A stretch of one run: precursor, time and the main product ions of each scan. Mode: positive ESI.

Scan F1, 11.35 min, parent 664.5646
++++ (50-100%): 227.197. +++ (20-50%): 664.555. ++ (5-20%): 228.200. + (0-5%): 311.290 661.510.

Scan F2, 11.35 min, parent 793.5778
++++ (50-100%): 793.577. ++ (5-20%): 227.196 228.202 307.261 308.266 309.274. + (0-5%): 108.080 109.096 133.081 149.128 175.135 215.132 217.191 229.205 233.175 234.176 254.212 269.243 285.180 310.281 311.285 367.162 389.247 438.786 446.246 447.283 503.314 505.331 612.910 657.478 679.462 738.491 789.620 790.608 790.674 791.620.

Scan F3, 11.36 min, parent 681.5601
++++ (50-100%): 365.132 681.561. +++ (20-50%): 337.102 366.137. ++ (5-20%): 284.263 338.107 679.540. + (0-5%): 283.261 367.128 615.533.

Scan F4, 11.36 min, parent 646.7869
++++ (50-100%): 227.198 337.101 505.330. +++ (20-50%): 117.086 157.119 175.130 186.119 233.173 255.230 389.250 447.290 448.295 563.376 564.380 621.414. ++ (5-20%): 115.072 215.140 255.155 256.229 291.211 308.257 331.209 367.264 371.231 380.243 387.229 409.768 437.276 438.293 445.271 467.307 525.356 574.383 643.489 644.487 644.522.

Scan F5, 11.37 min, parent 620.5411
++++ (50-100%): 227.197. ++ (5-20%): 228.198 307.182 319.187 617.536. + (0-5%): 305.166 419.327 618.505.

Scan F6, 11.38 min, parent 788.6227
++++ (50-100%): 227.197 307.261. ++ (5-20%): 228.201 308.265 309.277 445.228 788.624. + (0-5%): 608.567.

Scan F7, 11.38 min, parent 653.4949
++++ (50-100%): 337.103 653.496. +++ (20-50%): 338.108. + (0-5%): 265.256 337.272 339.109 367.222 651.505.

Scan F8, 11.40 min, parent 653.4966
++++ (50-100%): 337.104 653.497. +++ (20-50%): 338.107. + (0-5%): 298.278 367.227 651.511.

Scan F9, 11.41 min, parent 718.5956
++++ (50-100%): 718.597. +++ (20-50%): 283.261. ++ (5-20%): 227.200 281.247 284.262 307.261 309.275 323.255 403.247 418.327 605.525 714.561 715.558. + (0-5%): 83.082 137.125 151.146 176.137 183.208 199.163 241.214 242.154 282.247 311.290 325.270 326.280 337.231 345.239 404.260 419.331 437.304 505.331 606.515 615.533 651.480 716.514 716.563.

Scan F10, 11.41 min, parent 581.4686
++++ (50-100%): 581.474. +++ (20-50%): 299.158. ++ (5-20%): 95.082 107.080 109.095 135.113 141.123 149.129 153.120 163.144 175.148 177.156 183.102 197.148 219.214 237.221 245.222 247.238 253.248 263.236 265.250 266.258 281.244 299.257 301.172 327.226 578.500 579.463. + (0-5%): 97.061 115.070 125.093 139.109 143.104 203.173 227.204 301.215.

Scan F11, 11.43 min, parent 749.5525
++++ (50-100%): 749.554. ++ (5-20%): 227.197 309.276. + (0-5%): 108.080 121.096 137.090 147.078 165.090 166.102 193.116 228.201 229.207 261.107 307.259 308.270 310.278 311.288 312.302 327.224 337.099 343.221 445.240 467.276 495.350 533.348 610.480 615.534 616.520 745.515 745.611 746.512 746.566 746.647 747.501 747.574 747.664.

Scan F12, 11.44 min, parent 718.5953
++++ (50-100%): 718.600. +++ (20-50%): 283.261. ++ (5-20%): 227.199 281.247 307.262 309.278 325.267 403.244 418.331 615.529 715.576. + (0-5%): 89.053 157.091 171.098 171.135 213.117 217.087 221.116 231.172 282.249 284.264 310.282 323.254 327.234 375.189 392.299 407.315 414.326 419.321 429.298 463.327 584.479 648.550 714.552 715.526 716.544.

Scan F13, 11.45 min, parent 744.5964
++++ (50-100%): 227.198 307.261. +++ (20-50%): 309.277. ++ (5-20%): 228.202 308.264 609.482 676.581. + (0-5%): 327.223 610.486 744.595.

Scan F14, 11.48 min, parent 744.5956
++++ (50-100%): 227.197 307.261. +++ (20-50%): 308.264 309.276 609.476. ++ (5-20%): 228.201 310.286 327.223 610.488 676.585 741.563 744.593. + (0-5%): 117.089 139.147 141.090 157.119 227.282 305.241 311.292 389.252 447.294 457.296 677.586 698.477 714.504 742.579.

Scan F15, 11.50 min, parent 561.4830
++++ (50-100%): 227.199. +++ (20-50%): 561.486. ++ (5-20%): 95.079 97.097 123.117 149.126 181.119 199.169 223.122 228.204 235.130 237.212 247.119 247.243 255.230 256.248 262.250 283.265 305.245 559.377 559.447 559.485. + (0-5%): 89.055 93.062 111.083 112.114 125.090 135.114 183.170 241.212 245.125 263.249 264.081 265.233 325.191 559.552.

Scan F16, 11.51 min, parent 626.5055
++++ (50-100%): 626.504. +++ (20-50%): 317.171 345.235. ++ (5-20%): 195.099 327.229 346.238 623.522. + (0-5%): 105.064 123.118 133.097 135.121 141.085 151.145 167.102 174.135 177.086 181.122 227.198 235.128 295.185 299.198 315.161 315.184 323.259 324.262 328.238 339.238 341.180 341.210 343.221 346.170 347.261 425.313 623.463 624.461 624.522.

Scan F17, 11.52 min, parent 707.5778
++++ (50-100%): 365.133 705.524 707.579. ++ (5-20%): 227.197 309.277 310.283 311.288 366.140. + (0-5%): 367.144 705.636.

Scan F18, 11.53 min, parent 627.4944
++++ (50-100%): 345.235 625.499. +++ (20-50%): 627.497. ++ (5-20%): 317.170 327.228 346.242. + (0-5%): 283.259 318.174 347.191.

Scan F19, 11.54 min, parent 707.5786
++++ (50-100%): 705.524 707.578. +++ (20-50%): 365.135. ++ (5-20%): 227.199 310.281 311.289 366.138. + (0-5%): 166.080 228.201 309.275 312.300 367.132 705.649.

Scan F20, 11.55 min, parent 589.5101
++++ (50-100%): 283.261 587.497. +++ (20-50%): 589.516. ++ (5-20%): 281.244 284.265 305.242. + (0-5%): 151.093 248.243 253.209 285.266 303.194.

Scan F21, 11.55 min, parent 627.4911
++++ (50-100%): 625.499. +++ (20-50%): 345.234 627.494. ++ (5-20%): 283.261 317.167 327.227. + (0-5%): 195.096 315.193 346.242.

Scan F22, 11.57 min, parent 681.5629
++++ (50-100%): 681.563. +++ (20-50%): 365.136. ++ (5-20%): 337.100 366.139 679.533. + (0-5%): 100.106 133.080 133.093 134.101 147.126 154.130 209.109 209.154 221.132 228.196 234.116 244.100 283.257 284.262 297.162 309.275 338.105 339.104 341.224 346.239 351.246 363.248 368.157 371.236 385.237 395.256 397.267 398.200 561.477 677.523.

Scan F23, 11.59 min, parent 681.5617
++++ (50-100%): 365.133 681.562. ++ (5-20%): 283.261 284.262 337.104 366.138. + (0-5%): 219.165 227.197 338.109 481.354 678.564 679.525.

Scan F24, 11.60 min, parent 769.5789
++++ (50-100%): 769.577. +++ (20-50%): 227.198. ++ (5-20%): 309.273 310.277 767.599. + (0-5%): 149.092 177.104 183.084 187.091 190.101 204.078 205.089 207.173 221.074 229.185 239.160 255.228 267.197 279.156 281.238 283.261 305.247 333.273 334.280 374.318 385.244 421.357 447.284 487.306 545.275 569.396 570.415 765.507 765.606 766.611 767.911.

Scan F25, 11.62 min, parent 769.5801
++++ (50-100%): 769.585. ++ (5-20%): 126.048 138.053 227.199 228.202 255.237 283.267 309.278 310.282 311.286 767.614. + (0-5%): 121.094 149.129 161.133 186.145 192.180 204.085 239.233 253.209 271.258 305.242 312.306 333.272 334.290 369.203 413.261 481.249 485.315 502.390 548.426 566.560 569.414 611.469 765.635 766.639 767.541.

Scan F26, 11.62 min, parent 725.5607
++++ (50-100%): 725.558. ++ (5-20%): 525.372 526.385 723.590. + (0-5%): 132.098 133.072 147.118 149.077 151.110 168.891 191.110 191.180 201.186 208.137 213.166 227.174 227.200 255.137 258.226 279.229 284.262 301.179 307.263 309.282 349.277 350.349 371.178 392.385 400.775 416.199 443.310 469.277 525.331 721.981 722.607 723.526.

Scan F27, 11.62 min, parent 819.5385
++++ (50-100%): 337.103. +++ (20-50%): 338.105. ++ (5-20%): 505.422.

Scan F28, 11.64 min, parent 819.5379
++++ (50-100%): 337.103. ++ (5-20%): 338.107 505.420.

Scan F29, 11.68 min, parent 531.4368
++++ (50-100%): 227.196 531.438. ++ (5-20%): 85.095 108.086 165.092 169.155 191.178 219.202 227.159 227.238 228.199 247.236 255.231 277.223 292.199 328.231 432.231 528.403 529.377. + (0-5%): 121.097 227.268 245.137 247.157 249.185 259.161 307.252 330.234 373.211 375.223.

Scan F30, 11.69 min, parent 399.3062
++++ (50-100%): 399.306. ++ (5-20%): 119.083 123.075 175.151 207.140 319.163 379.320 396.467 397.286.

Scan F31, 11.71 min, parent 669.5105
++++ (50-100%): 385.233 669.507. +++ (20-50%): 365.131 387.242 666.577 666.774 667.460 667.516 667.784. ++ (5-20%): 121.093 123.086 139.104 159.110 197.128 228.147 239.223 249.142 261.169 263.121 265.246 281.136 303.238 305.255 309.276 381.280 386.219 400.274 467.824 496.836 503.323 505.338 525.351 525.848 563.378 666.520 667.124.

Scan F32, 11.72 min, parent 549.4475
++++ (50-100%): 549.444. ++ (5-20%): 95.083 97.101 119.080 121.098 122.067 137.125 146.107 151.111 163.165 177.117 189.165 195.169 207.090 237.219 262.127 263.155 271.158 283.248 295.214 337.098 547.335 547.445 547.493.

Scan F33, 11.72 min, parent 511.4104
++++ (50-100%): 227.138. +++ (20-50%): 228.139 511.410. ++ (5-20%): 105.066 107.084 228.233. + (0-5%): 77.037 95.080 97.098 111.079 139.109 143.102 174.138 191.175.

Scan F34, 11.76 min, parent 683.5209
++++ (50-100%): 681.560 683.524. +++ (20-50%): 365.131 366.141 403.242. ++ (5-20%): 109.087 113.102 178.125 199.145 217.148 231.245 238.223 246.227 262.247 263.232 279.226 280.261 283.262 328.233 337.107 338.103 357.235 363.200 367.142 379.276 380.285 387.251 397.268 399.181 399.248 404.371 427.273 443.348 679.513 680.523 680.557.

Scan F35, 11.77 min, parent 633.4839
++++ (50-100%): 283.259 633.482. +++ (20-50%): 351.226. ++ (5-20%): 284.265 319.183 337.273 630.512 631.465 631.546. + (0-5%): 93.062 121.099 133.087 149.127 153.127 193.197 203.180 210.149 214.134 216.109 263.238 285.270 349.271 352.231.

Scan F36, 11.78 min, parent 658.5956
++++ (50-100%): 309.274. +++ (20-50%): 310.282 311.286. ++ (5-20%): 107.080 149.135 373.210 553.419 655.476. + (0-5%): 139.110 209.131 283.203 312.289 321.234 322.224 374.216 375.258 377.272 377.323 447.300 501.384 511.415 569.452 656.488.

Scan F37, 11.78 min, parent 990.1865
++++ (50-100%): 990.186. +++ (20-50%): 505.415 987.209 987.704. ++ (5-20%): 117.088 159.131 175.126 215.162 244.163 249.185 251.183 264.176 273.195 331.232 505.339 506.431 619.388 621.404 738.513 795.537 985.653 988.216. + (0-5%): 186.119 233.173 302.211 309.219 389.225 447.309 495.703 558.434 563.377 679.471 739.480 851.566 969.669 985.898.

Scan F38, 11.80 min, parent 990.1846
++++ (50-100%): 990.186. +++ (20-50%): 987.214. ++ (5-20%): 117.085 159.135 215.163 244.163 273.186 291.214 360.745 447.301 505.422 506.411 535.366 561.376 621.419 795.531 985.212 987.710 988.221. + (0-5%): 175.148 177.146 185.115 197.111 198.115 235.163 243.151 293.700 302.202 311.706 360.243 679.469 790.575 854.602 911.615 969.658 986.821.

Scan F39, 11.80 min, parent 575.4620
++++ (50-100%): 227.198 575.463. ++ (5-20%): 125.091 165.126 189.104 195.123 199.144 228.200 229.990 233.118 237.206 261.102 261.133 263.154 283.273 291.195 299.197 308.270 309.265 313.272 325.207 333.250 337.096 345.253 347.262 365.117 573.440. + (0-5%): 212.108 245.151 285.273 319.202.

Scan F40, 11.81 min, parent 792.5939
++++ (50-100%): 792.591. ++ (5-20%): 201.118. + (0-5%): 107.084 117.085 133.081 135.126 143.106 184.070 185.132 201.158 204.087 215.173 227.172 233.026 267.259 309.272 325.214 335.294 351.296 363.240 365.212 373.216 441.375 447.346 471.377 472.365 505.377 510.321 595.462 605.552 633.474 723.597 735.469 788.690 789.549 790.668.

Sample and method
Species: Homo sapiens
MS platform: maXis
Study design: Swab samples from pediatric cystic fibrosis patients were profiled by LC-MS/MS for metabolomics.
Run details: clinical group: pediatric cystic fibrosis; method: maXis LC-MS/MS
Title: Pediatric CF samples
Repository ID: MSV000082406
